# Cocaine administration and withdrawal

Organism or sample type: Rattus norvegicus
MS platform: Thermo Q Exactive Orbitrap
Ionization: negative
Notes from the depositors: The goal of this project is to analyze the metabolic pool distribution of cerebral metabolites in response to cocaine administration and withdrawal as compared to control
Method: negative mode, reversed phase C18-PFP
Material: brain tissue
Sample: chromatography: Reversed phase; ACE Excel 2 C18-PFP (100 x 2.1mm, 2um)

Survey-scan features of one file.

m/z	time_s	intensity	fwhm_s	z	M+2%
298.1	41	1.9e5	2	1	-
305.1	41	1.4e5	2	1	-
394.0	41	9.1e4	3	1	-
318.1	41	8.6e4	3	1	-
117.0	41	8.2e4	3	-	-
286.1	41	8.0e4	2	-	-
260.8	41	7.3e4	3	1	-
372.2	41	6.6e4	3	-	-
435.9	41	6.2e4	3	1	30
278.9	41	6.0e4	4	-	-
268.0	41	5.0e4	2	-	-
179.0	41	1.9e6	3	1	-
186.0	41	7.1e5	3	1	-
366.0	41	5.0e5	2	1	9
358.9	41	4.4e5	2	1	-
89.0	41	3.7e5	3	1	-
185.1	41	3.1e5	3	-	-
325.1	41	3.0e5	3	1	8
119.1	41	2.6e5	3	-	-
101.0	41	1.7e5	3	-	-
161.0	41	1.6e5	3	-	-
113.0	41	1.6e5	2	-	-
373.0	41	1.4e5	4	1	20
365.1	41	1.1e5	2	-	-
404.0	41	1.0e5	2	-	-
143.0	41	9.6e4	2	-	-
184.1	41	7.5e4	3	-	-
388.1	41	7.5e4	3	-	-
92.0	41	6.9e4	3	-	-
93.1	41	6.3e4	3	-	-
402.9	41	6.2e4	2	-	-
105.1	41	5.3e4	3	-	-
381.0	41	4.8e4	2	-	-
262.9	41	4.4e4	3	-	-
149.1	41	4.1e4	2	-	-
411.1	41	4.0e4	2	-	-
397.0	41	6.6e4	2	-	-
222.1	41	5.9e4	3	-	-
164.0	42	2.8e5	2	1	14
344.0	42	2.4e5	2	1	22
87.0	42	1.8e5	2	-	-
351.2	42	1.3e5	2	-	-
128.0	42	4.8e5	2	1	-
308.1	42	2.4e5	2	-	-
376.1	42	1.5e5	2	1	-
315.1	42	1.2e5	2	1	13
347.0	42	6.6e4	3	1	-
353.0	42	5.1e4	2	-	-
354.0	42	4.2e4	2	-	-
173.1	43	2.4e5	2	1	15
357.1	43	1.2e5	2	-	-
708.8	43	4.7e4	4	-	-
335.0	43	1.6e6	2	1	3
540.6	43	8.4e4	1	-	-
676.6	43	6.5e4	2	-	-
670.1	43	6.0e4	2	-	-
844.3	43	5.7e4	2	1	-
669.6	43	5.0e4	4	-	-
708.4	43	4.6e4	1	-	-
167.0	43	6.2e6	2	1	1
502.1	43	5.2e4	3	-	-
154.0	44	4.3e5	3	1	-
135.0	44	2.1e5	2	1	5
670.5	44	4.7e4	1	1	-
91.0	44	2.4e6	2	1	-
509.0	44	4.0e5	2	1	4
496.1	45	1.7e5	3	1	9
161.0	45	1.6e5	3	1	-
515.1	45	1.0e5	3	1	-
341.0	45	4.4e5	3	1	3
683.0	45	2.7e5	2	1	8
221.1	45	5.5e4	3	-	-
114.0	45	3.7e5	2	1	1
844.9	46	4.2e4	2	1	9
166.0	46	9.8e4	2	-	-
225.1	47	6.9e4	3	1	6
316.1	48	4.4e4	3	-	-
408.0	48	4.3e4	2	1	4
253.1	49	1.8e6	2	1	2
508.0	49	5.1e4	2	1	17
173.1	49	2.0e5	2	-	-
427.0	49	1.4e5	2	1	5
677.1	50	1.0e5	3	1	12
503.0	51	1.1e6	4	1	5
341.0	51	4.6e4	4	-	-
389.1	52	1.6e5	2	1	3
197.1	52	4.5e4	2	1	-
116.0	52	3.8e5	2	1	1
179.0	53	1.8e5	2	1	-
222.0	53	4.1e4	2	1	8
151.0	55	1.6e5	2	1	-
304.0	55	1.1e5	3	1	9
235.0	55	4.1e4	2	-	-
665.0	57	8.5e5	3	1	8
196.0	59	6.2e4	2	-	-
415.2	59	1.9e5	4	1	5
665.1	61	6.8e5	3	1	7
283.1	61	6.9e4	2	1	3
201.1	61	4.1e4	4	1	-
305.1	62	6.7e4	2	1	3
181.0	63	1.3e5	3	1	-
363.0	63	4.4e4	2	1	-
192.0	64	7.8e4	2	1	4
148.0	65	8.8e4	3	1	-
151.0	65	5.6e5	2	1	6
979.1	66	1.7e5	2	1	18
349.2	66	1.1e5	2	1	6
357.1	66	7.7e4	2	1	9
976.0	66	4.3e4	2	1	-
122.0	68	6.3e4	2	1	-
165.0	68	5.1e4	4	1	-
183.0	69	5.4e4	4	-	-
827.1	69	1.3e6	5	1	11
346.1	72	4.7e4	2	1	4
168.0	75	6.2e4	2	1	-
989.1	78	1.6e6	4	1	13
494.2	78	5.0e4	4	1	7
223.0	79	1.1e5	2	1	-
242.1	79	1.6e5	2	-	-
575.3	81	4.1e4	2	1	8
656.3	82	4.8e4	2	1	4
236.1	83	8.3e4	1	1	-
818.9	83	2.3e5	3	1	-
737.4	83	1.4e5	2	1	6
818.3	83	4.4e5	2	-	-
130.1	83	2.9e5	2	1	1
899.4	84	4.2e5	2	1	3
980.4	84	3.1e5	2	1	4
278.1	84	2.8e5	2	1	3
557.1	84	1.5e5	2	1	6
318.0	84	9.2e4	2	1	11
521.9	86	1.5e5	2	1	7
438.0	86	4.0e4	2	1	21
243.0	86	1.1e6	2	1	2
487.0	86	5.1e5	2	1	5
111.0	86	5.1e5	2	-	-
393.1	86	1.1e5	2	1	11
386.2	86	4.4e4	2	1	8
133.1	86	7.9e5	2	1	1
377.1	86	5.5e4	2	-	-
130.0	87	4.6e5	2	1	-
179.0	87	6.9e4	1	1	-
423.0	87	4.6e4	1	1	6
462.0	87	8.7e4	2	1	11
310.1	87	4.1e4	2	1	10
218.1	88	1.5e6	2	1	2
437.0	88	3.8e5	3	1	4
232.0	88	5.7e4	2	1	6
384.1	89	8.4e4	2	1	-
247.1	90	9.9e4	2	1	7
443.2	91	2.1e5	2	1	6
314.1	92	5.8e4	2	1	-
216.0	92	5.1e4	2	1	-
405.1	93	2.6e5	2	1	4
811.1	93	6.5e4	2	1	11
673.1	94	1.8e5	1	1	7
267.1	94	3.2e6	2	1	2
535.0	94	6.1e5	2	1	-
802.8	94	3.6e5	2	1	11
275.1	94	1.8e5	2	1	3
135.0	94	9.1e4	2	1	-
697.0	95	8.2e4	1	1	5
429.1	95	1.5e5	2	1	4
380.2	96	1.9e5	2	1	5
412.1	97	7.0e4	2	1	10
282.1	97	9.3e5	2	1	3
565.0	97	1.0e5	2	1	-
848.0	97	8.4e4	2	1	18
203.0	98	7.3e4	2	1	9
251.1	99	4.1e4	2	1	-
344.0	100	4.8e4	2	1	5
274.2	100	7.4e4	2	1	5
210.0	101	1.2e5	2	1	-
933.4	101	4.4e4	2	1	16
192.1	101	4.2e4	2	1	-
157.1	101	4.1e4	2	1	-
176.0	102	5.6e4	4	1	3
160.0	103	4.2e4	2	-	-
369.1	103	1.8e5	2	1	4
238.0	104	5.7e4	1	1	-
854.2	104	5.2e4	2	1	15
410.1	105	4.8e4	2	1	-
416.2	106	8.7e4	2	1	12
279.1	106	5.0e4	2	1	-
208.1	107	4.0e4	2	1	-
267.1	107	1.3e5	2	1	8
426.2	107	5.1e4	2	1	-
369.2	108	2.7e5	2	1	4
661.9	108	4.3e4	2	1	8
585.0	109	6.3e5	2	1	5
292.1	109	5.5e5	2	1	2
207.1	109	1.5e5	2	-	-
202.1	109	5.4e4	2	1	-
395.2	110	5.0e4	2	1	12
281.1	110	4.2e4	2	1	-
233.0	111	4.9e5	2	1	5
243.1	111	4.9e4	2	1	9
296.1	111	9.2e4	2	1	-
364.2	111	7.2e4	2	1	9
411.1	113	8.6e4	2	1	-
453.2	114	7.8e4	2	1	7
172.1	116	1.1e6	2	1	1
171.2	116	6.2e4	2	-	-
218.1	116	4.2e4	2	-	-
549.2	116	7.6e4	2	1	-
369.1	117	6.3e4	3	1	7
368.2	117	5.7e4	2	-	-
164.0	118	6.3e5	2	1	2
274.0	118	4.0e5	2	1	7
434.1	118	6.4e4	2	1	13
217.0	118	1.6e5	2	-	-
134.0	119	4.8e4	2	-	-
266.0	120	6.7e4	2	1	8
680.3	121	5.5e4	3	1	12
345.1	122	9.4e4	2	1	8
313.0	123	7.4e4	2	1	-
258.0	124	1.8e5	2	1	-
173.0	124	1.2e5	2	1	25
518.2	124	4.2e5	2	1	6
235.1	124	1.5e5	2	1	2
754.1	124	8.2e4	2	1	15
777.1	124	5.1e4	2	1	15
680.3	125	4.7e4	2	1	12
188.0	127	4.9e5	2	1	1
326.1	127	1.7e5	2	1	4
515.0	127	9.6e4	2	1	8
144.0	127	9.4e4	2	1	-
518.2	129	1.2e5	2	1	-
683.0	129	8.5e4	2	1	-
874.9	129	1.3e5	2	1	13
712.9	129	1.4e6	2	1	9
356.2	130	2.8e6	2	1	3
712.3	130	3.6e5	3	-	-
194.1	130	8.3e4	2	1	-
751.9	130	5.7e4	2	1	14
564.9	130	6.8e5	2	1	7
564.2	130	2.7e5	2	-	-
722.0	130	2.6e5	2	1	-
395.2	130	4.7e4	2	1	-
208.2	131	2.8e6	2	1	2
417.1	131	6.5e5	2	1	5
365.1	131	3.3e5	2	1	3
207.2	131	3.1e5	2	-	-
416.2	131	1.7e5	2	-	-
573.8	131	1.3e5	2	1	-
439.3	131	4.7e4	2	1	14
415.4	131	4.3e4	2	-	-
412.1	131	2.5e5	2	1	-
549.2	131	1.2e5	2	1	23
272.1	131	9.6e4	2	1	7
411.2	131	6.9e4	2	-	-
568.9	131	4.8e4	2	1	-
434.2	131	4.2e4	2	1	13
559.8	131	4.0e4	2	1	-
203.1	132	2.3e6	2	1	1
427.2	132	1.3e5	2	1	-
407.0	132	6.5e5	2	1	4
544.1	132	3.4e5	2	1	8
429.2	132	9.7e4	2	1	6
633.3	132	7.9e4	2	1	-
839.2	132	4.5e4	2	1	-
178.1	132	4.5e4	2	1	-
241.2	133	5.8e4	2	1	7
222.1	133	5.1e4	2	1	4
258.1	133	5.1e4	2	1	-
356.1	135	4.2e5	2	1	6
712.9	135	1.5e5	2	1	10
416.2	135	4.5e4	2	1	-
249.1	137	2.7e5	2	1	2
499.0	137	7.1e4	2	1	-
176.0	138	2.1e5	2	1	-
194.0	139	4.5e5	2	1	1
815.7	139	1.3e5	2	1	3
389.1	143	6.5e4	2	1	10
444.1	144	5.1e4	2	1	-
354.1	145	4.4e4	2	1	-
851.4	145	1.7e5	2	1	7
322.1	146	5.1e4	2	1	-
192.0	147	4.2e4	2	1	-
224.0	148	5.4e4	2	-	-
231.1	148	5.3e4	2	1	-
884.6	151	4.3e4	2	1	9
380.1	151	5.1e4	2	1	-
823.3	151	8.4e4	2	-	-
822.6	152	5.6e4	2	-	-
309.1	155	7.0e4	2	1	7
414.2	157	1.9e5	4	1	5
858.0	158	9.7e4	1	-	-
858.7	158	9.7e4	2	-	-
389.1	159	3.7e5	2	1	9
422.1	160	6.1e4	5	1	-
424.1	160	4.0e4	5	1	-
225.1	161	6.9e4	20	1	-
932.7	162	4.9e4	2	1	-
446.2	163	7.9e4	2	1	11
400.2	164	4.6e5	2	1	-
414.1	164	2.5e5	2	1	4
800.9	164	1.0e5	2	-	-
814.9	164	9.3e4	2	1	13
187.0	165	1.2e5	2	1	7
801.0	166	1.0e5	2	1	19
419.1	174	1.2e5	2	1	-
396.8	175	8.2e5	2	1	-
398.9	175	4.8e5	2	1	21
471.1	175	1.2e5	2	1	15
820.9	175	9.0e4	2	1	-
421.1	175	7.1e4	2	1	27
618.1	175	4.6e4	2	1	-
822.9	175	4.3e4	2	1	23
198.0	175	5.0e6	2	1	-
200.0	175	1.6e6	2	1	1
818.9	175	7.9e4	2	1	-
620.1	175	6.2e4	2	1	-
181.1	175	5.0e4	2	1	-
474.2	175	4.6e4	3	1	18
736.0	176	1.2e5	2	1	-
443.9	176	6.8e4	2	-	-
270.1	176	4.6e4	3	-	-
360.1	176	8.1e5	4	1	-
362.1	176	2.9e5	4	1	4
245.1	176	2.4e5	2	1	3
605.9	176	1.9e5	2	1	-
537.1	176	8.2e4	2	1	17
898.0	176	7.7e4	2	1	-
607.9	176	7.6e4	2	1	5
991.2	176	5.1e4	3	1	8
720.9	177	4.5e5	3	1	-
723.0	177	2.9e5	3	1	23
743.1	177	6.1e4	4	1	-
745.1	177	5.5e4	4	1	-
888.8	177	5.1e4	2	1	-
735.9	180	9.2e4	2	1	-
705.0	180	5.2e4	2	1	-
255.1	181	7.3e5	2	1	2
750.9	181	3.1e5	2	1	15
375.1	181	5.8e4	2	1	-
726.1	181	4.5e4	2	1	18
350.1	182	6.7e4	2	1	8
970.2	185	1.2e5	2	1	7
265.1	185	5.7e5	2	1	6
530.9	185	1.1e5	2	1	13
293.1	186	1.3e5	2	1	8
226.0	188	1.3e5	2	1	-
228.1	188	4.4e4	2	-	-
509.0	188	9.0e4	3	1	-
242.0	189	1.0e6	2	1	-
244.0	189	9.2e5	2	1	1
486.8	189	2.4e5	2	1	-
484.7	189	1.7e5	2	-	-
488.8	189	1.3e5	2	1	5
486.1	189	1.0e5	2	-	-
507.0	189	4.8e4	2	1	-
511.0	189	4.3e4	3	1	7
528.2	189	1.1e5	2	1	7
337.1	197	1.2e5	2	1	3
952.2	208	1.6e5	2	1	4
850.7	208	1.8e5	2	1	-
894.8	208	1.1e5	3	1	13
894.1	209	5.1e4	2	-	-
329.2	210	7.6e4	2	1	6
849.7	212	1.0e5	2	-	-
748.1	215	8.2e4	2	-	-
798.9	216	1.2e5	2	1	-
638.9	216	7.6e4	2	1	2
451.4	217	1.4e5	2	1	6
513.1	217	8.3e4	2	1	11
410.2	220	4.6e4	2	1	5
881.7	224	8.6e4	2	-	-
257.2	225	4.9e4	2	1	3
615.0	229	5.2e4	2	-	-
869.5	229	4.1e4	3	1	15
457.2	230	6.2e4	2	1	13
795.6	234	5.5e4	2	1	8
796.2	234	4.2e4	4	1	-
597.0	235	7.0e4	2	1	-
647.7	236	9.2e4	2	-	-
863.9	236	5.6e4	2	1	-
670.4	239	4.6e4	2	-	-
158.2	244	2.5e6	2	1	1
355.1	244	7.7e4	2	1	-
157.2	245	3.6e5	2	-	-
156.3	245	6.7e4	2	-	-
509.3	247	1.3e5	2	1	6
997.4	247	8.1e4	2	1	20
487.3	247	1.0e6	2	1	5
243.2	247	3.6e5	2	1	-
975.4	247	1.4e5	2	1	15
283.2	248	2.0e5	2	1	3
444.2	250	9.7e4	2	1	-
804.0	256	4.7e4	3	1	-
285.2	264	4.2e5	2	1	2
307.2	264	5.1e4	2	1	-
142.2	264	4.7e4	2	-	-
471.3	267	8.5e4	2	1	6
309.2	267	7.5e4	2	1	11
444.3	267	5.6e4	2	1	-
235.3	271	4.5e4	2	-	-
471.3	271	1.4e5	2	1	6
493.3	271	5.2e4	2	1	11
333.3	272	3.0e5	2	1	3
